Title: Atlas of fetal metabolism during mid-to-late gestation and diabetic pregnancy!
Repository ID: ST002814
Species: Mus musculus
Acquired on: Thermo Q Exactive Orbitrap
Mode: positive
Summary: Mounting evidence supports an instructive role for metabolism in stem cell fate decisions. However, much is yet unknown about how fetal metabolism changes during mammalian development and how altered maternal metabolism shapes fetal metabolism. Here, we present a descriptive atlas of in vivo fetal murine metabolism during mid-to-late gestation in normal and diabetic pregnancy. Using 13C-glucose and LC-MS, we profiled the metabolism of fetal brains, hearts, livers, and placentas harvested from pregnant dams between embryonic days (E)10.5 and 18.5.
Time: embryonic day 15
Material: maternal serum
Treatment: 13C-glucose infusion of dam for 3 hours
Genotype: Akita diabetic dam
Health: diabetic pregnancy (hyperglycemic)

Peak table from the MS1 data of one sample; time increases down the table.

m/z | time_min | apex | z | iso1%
242.138 | 24.47 | 3.9e3 | - | -
324.143 | 24.47 | 3.5e3 | - | -
194.154 | 24.53 | 5.6e3 | - | -
212.105 | 24.59 | 1.6e4 | - | -
212.058 | 24.65 | 8.6e3 | - | -
199.132 | 24.71 | 3.9e3 | - | -
212.014 | 24.77 | 2.1e4 | - | -
258.278 | 24.77 | 5.7e3 | - | -
429.371 | 24.77 | 4.4e3 | - | -
159.065 | 24.77 | 3.5e3 | - | -
154.122 | 24.83 | 4.3e3 | - | -
138.055 | 24.83 | 4.3e3 | - | -
243.194 | 24.89 | 4.3e3 | - | -
242.174 | 24.89 | 4.0e3 | - | -
212.074 | 24.95 | 7.0e3 | - | -
212.111 | 24.95 | 5.8e3 | - | -
91.055 | 24.95 | 4.7e3 | - | -
152.070 | 24.95 | 4.1e3 | - | -
344.033 | 24.95 | 3.9e3 | - | -
110.071 | 24.95 | 3.8e3 | - | -
468.387 | 24.95 | 3.7e3 | - | -
171.120 | 25.01 | 6.5e3 | - | -
170.154 | 25.01 | 4.7e3 | - | -
241.215 | 25.01 | 3.9e3 | - | -
241.179 | 25.06 | 4.1e3 | - | -
258.205 | 25.18 | 3.8e3 | - | -
209.059 | 25.24 | 4.1e3 | - | -
230.247 | 25.30 | 7.4e4 | 1 | 13
212.105 | 25.30 | 1.8e4 | - | -
304.299 | 25.30 | 1.4e4 | - | -
171.120 | 25.30 | 7.1e3 | - | -
137.025 | 25.30 | 4.7e3 | - | -
225.184 | 25.30 | 4.7e3 | - | -
243.195 | 25.30 | 4.4e3 | - | -
408.367 | 25.30 | 4.2e3 | - | -
179.106 | 25.30 | 4.2e3 | - | -
370.185 | 25.30 | 4.1e3 | - | -
138.091 | 25.30 | 4.1e3 | - | -
294.132 | 25.30 | 4.0e3 | - | -
211.096 | 25.30 | 3.8e3 | - | -
148.096 | 25.30 | 3.7e3 | - | -
409.243 | 25.36 | 6.7e3 | - | -
188.164 | 25.36 | 4.0e3 | - | -
196.117 | 25.36 | 3.9e3 | - | -
268.153 | 25.42 | 4.3e3 | - | -
144.080 | 25.42 | 3.9e3 | - | -
237.185 | 25.42 | 3.7e3 | - | -
247.226 | 25.48 | 4.9e3 | - | -
174.076 | 25.48 | 3.7e3 | - | -
338.883 | 25.54 | 4.7e3 | - | -
211.143 | 25.54 | 4.5e3 | - | -
230.117 | 25.54 | 4.4e3 | - | -
171.105 | 25.60 | 5.8e3 | - | -
195.137 | 25.60 | 4.2e3 | - | -
141.065 | 25.66 | 4.1e3 | - | -
202.216 | 25.72 | 2.9e4 | - | -
212.116 | 25.72 | 7.5e3 | - | -
265.165 | 25.72 | 4.8e3 | - | -
192.159 | 25.72 | 3.9e3 | - | -
371.314 | 25.72 | 3.8e3 | - | -
171.120 | 25.77 | 7.1e3 | - | -
242.138 | 25.77 | 4.3e3 | - | -
224.091 | 25.77 | 4.1e3 | - | -
228.268 | 25.83 | 7.5e3 | - | -
242.283 | 25.83 | 4.4e3 | - | -
152.070 | 25.83 | 4.2e3 | - | -
212.013 | 25.89 | 3.4e4 | - | -
212.058 | 25.89 | 2.6e4 | - | -
194.154 | 25.89 | 5.1e3 | - | -
212.051 | 25.95 | 1.2e4 | - | -
171.173 | 25.95 | 1.1e4 | - | -
299.257 | 25.95 | 5.8e3 | - | -
91.054 | 25.95 | 5.2e3 | - | -
171.124 | 26.01 | 4.7e3 | - | -
113.096 | 26.01 | 4.4e3 | - | -
137.096 | 26.06 | 4.8e3 | - | -
214.252 | 26.13 | 5.1e3 | - | -
231.158 | 26.13 | 4.7e3 | - | -
257.221 | 26.13 | 4.6e3 | - | -
212.061 | 26.18 | 3.7e4 | - | -
167.081 | 26.18 | 4.5e3 | - | -
185.092 | 26.24 | 5.0e3 | - | -
81.017 | 26.24 | 4.1e3 | - | -
343.204 | 26.30 | 3.8e3 | - | -
171.171 | 26.36 | 1.1e4 | - | -
200.237 | 26.36 | 8.0e3 | - | -
214.216 | 26.42 | 6.3e3 | - | -
174.185 | 26.42 | 6.0e3 | - | -
205.143 | 26.42 | 4.8e3 | - | -
125.096 | 26.42 | 4.5e3 | - | -
158.190 | 26.47 | 3.7e4 | 1 | 11
213.195 | 26.47 | 6.9e3 | - | -
223.168 | 26.47 | 4.7e3 | - | -
318.937 | 26.47 | 4.5e3 | - | -
243.195 | 26.47 | 4.4e3 | - | -
141.065 | 26.47 | 4.4e3 | - | -
388.340 | 26.47 | 4.4e3 | - | -
251.200 | 26.47 | 4.1e3 | - | -
201.148 | 26.53 | 5.1e3 | - | -
104.099 | 26.53 | 5.1e3 | - | -
